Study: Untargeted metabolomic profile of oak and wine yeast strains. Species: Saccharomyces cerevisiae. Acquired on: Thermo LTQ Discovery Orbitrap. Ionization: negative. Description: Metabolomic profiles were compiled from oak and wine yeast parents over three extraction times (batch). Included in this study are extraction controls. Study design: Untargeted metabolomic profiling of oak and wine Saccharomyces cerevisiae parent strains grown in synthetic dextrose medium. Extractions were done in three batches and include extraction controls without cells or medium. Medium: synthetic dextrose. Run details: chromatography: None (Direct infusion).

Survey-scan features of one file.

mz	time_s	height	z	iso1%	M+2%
72.940	22	4.5e4	-	-	-
656.456	23	4.2e5	-	-	-
164.124	23	8.8e4	-	-	-
164.143	23	7.4e4	-	-	-
238.859	23	6.2e4	-	-	-
164.116	23	5.9e4	-	-	-
72.939	23	5.9e4	-	-	-
656.945	23	5.8e4	-	-	-
190.892	23	3.2e4	-	-	-
655.724	23	2.7e5	1	34	-
154.915	23	5.5e4	-	-	-
83.014	23	4.9e4	-	-	-
180.989	24	3.5e4	-	-	-
115.017	24	1.2e5	-	-	-
656.684	24	1.2e5	-	-	-
164.107	24	6.9e4	-	-	-
195.682	24	6.1e4	-	-	-
72.945	24	5.1e4	-	-	-
164.053	25	9.3e4	-	-	-
116.960	25	7.7e4	-	-	-
163.980	25	7.3e4	-	-	-
272.838	25	5.9e4	-	-	-
485.901	25	4.7e4	-	-	-
656.228	25	4.6e5	-	-	-
656.358	25	3.9e5	-	-	-
656.385	25	3.4e5	-	-	-
220.887	25	1.0e5	-	-	-
211.060	25	8.6e4	-	-	-
336.817	25	6.9e4	-	-	-
72.954	25	4.2e4	-	-	-
203.092	26	3.9e4	-	-	-
656.298	26	3.8e5	-	-	-
656.412	26	1.8e5	-	-	-
263.150	26	2.6e4	-	-	-
326.577	26	2.0e5	-	-	-
164.081	26	4.8e4	-	-	-
72.929	26	4.8e4	-	-	-
337.205	26	3.1e4	-	-	-
356.986	26	2.4e4	-	-	-
656.552	27	3.6e5	-	-	-
656.520	27	2.2e5	-	-	-
81.645	27	2.6e4	-	-	-
655.641	27	1.4e5	-	-	-
164.009	27	1.2e5	-	-	-
196.962	27	4.8e4	-	-	-
163.933	27	4.7e4	-	-	-
131.035	27	2.8e4	-	-	-
655.790	28	3.8e5	-	-	-
655.612	28	3.7e5	-	-	-
655.569	28	3.2e5	-	-	-
655.546	28	3.1e5	-	-	-
163.955	28	1.2e5	-	-	-
72.867	28	7.3e4	-	-	-
163.912	28	6.3e4	-	-	-
72.863	28	5.7e4	-	-	-
311.016	28	2.6e4	-	-	-
655.892	28	4.2e5	-	-	-
655.994	28	4.1e5	-	-	-
655.819	28	2.9e5	-	-	-
655.864	28	2.8e5	-	-	-
164.002	28	9.4e4	-	-	-
163.963	28	9.0e4	-	-	-
139.017	28	4.4e4	-	-	-
164.019	29	9.1e4	-	-	-
163.989	29	8.1e4	-	-	-
72.888	29	7.5e4	-	-	-
656.018	29	4.7e5	-	-	-
656.178	29	3.6e5	-	-	-
326.563	29	2.0e5	-	-	-
164.036	29	1.1e5	-	-	-
308.198	29	5.1e4	-	-	-
198.986	29	4.5e4	-	-	-
163.993	30	1.1e5	-	-	-
163.940	30	7.4e4	-	-	-
216.124	30	4.4e4	-	-	-
164.104	30	1.0e5	-	-	-
655.719	31	2.9e5	1	30	-
655.674	31	2.9e5	-	-	-
163.924	31	8.0e4	-	-	-
655.926	31	4.7e5	-	-	-
655.974	31	3.1e5	-	-	-
72.867	31	5.4e4	-	-	-
72.863	31	5.3e4	-	-	-
81.641	31	2.6e4	-	-	-
163.970	32	8.8e4	-	-	-
164.028	32	7.9e4	-	-	-
72.871	32	6.0e4	-	-	-
72.854	32	5.1e4	-	-	-
72.849	32	3.7e4	-	-	-
655.505	32	4.2e5	-	-	-
163.891	32	7.0e4	-	-	-
72.845	32	5.2e4	-	-	-
163.915	32	5.1e4	-	-	-
72.861	32	4.7e4	-	-	-
72.840	32	4.5e4	-	-	-
72.847	32	4.4e4	-	-	-
163.900	32	4.3e4	-	-	-
419.533	33	3.7e4	-	-	-
655.829	33	3.8e5	-	-	-
326.581	33	2.0e5	-	-	-
699.540	33	3.6e4	-	-	-
485.793	34	4.5e4	-	-	-
180.988	34	3.1e4	-	-	-
656.140	34	4.4e5	-	-	-
655.945	34	3.2e5	-	-	-
655.700	34	2.0e5	-	-	-
72.895	34	5.0e4	-	-	-
72.859	34	4.3e4	-	-	-
72.850	34	3.5e4	-	-	-
381.231	34	3.0e4	-	-	-
164.077	35	8.4e4	-	-	-
164.119	35	6.2e4	-	-	-
72.948	35	3.8e4	-	-	-
655.238	35	3.2e4	-	-	-
656.292	36	2.3e5	-	-	-
326.594	36	2.1e5	-	-	-
164.024	36	8.6e4	-	-	-
72.887	36	9.0e4	-	-	-
164.089	37	9.1e4	-	-	-
164.071	37	7.1e4	-	-	-
164.099	37	5.8e4	-	-	-
72.929	37	5.2e4	-	-	-
656.816	37	3.6e4	-	-	-
655.535	37	1.5e5	-	-	-
72.872	37	6.6e4	-	-	-
163.879	37	3.5e4	-	-	-
656.305	38	3.4e5	-	-	-
94.981	38	5.3e4	-	-	-
72.917	38	5.3e4	-	-	-
337.205	38	4.2e4	-	-	-
656.194	39	4.2e5	-	-	-
656.571	39	1.2e5	-	-	-
655.884	39	4.3e5	-	-	-
655.503	39	1.1e5	-	-	-
72.868	39	9.1e4	-	-	-
163.940	39	7.8e4	-	-	-
655.954	40	2.6e5	-	-	-
655.668	40	2.2e5	-	-	-
326.562	40	2.2e5	-	-	-
655.915	40	2.0e5	-	-	-
163.983	40	9.8e4	-	-	-
163.944	40	9.0e4	-	-	-
655.637	40	7.6e4	-	-	-
326.548	40	6.8e4	-	-	-
72.863	40	5.8e4	-	-	-
163.987	40	8.5e4	-	-	-
72.858	40	4.2e4	-	-	-
163.900	40	3.1e4	-	-	-
655.989	41	3.0e5	-	-	-
72.893	41	7.5e4	-	-	-
195.678	41	2.2e4	-	-	-
655.710	41	2.3e5	-	-	-
655.437	41	5.3e4	-	-	-
72.855	41	4.2e4	-	-	-
72.860	41	3.7e4	-	-	-
164.028	42	1.0e5	-	-	-
164.025	42	6.4e4	-	-	-
164.120	42	3.6e4	-	-	-
164.122	42	3.1e4	-	-	-
656.664	43	7.5e4	-	-	-
326.554	43	6.7e4	-	-	-
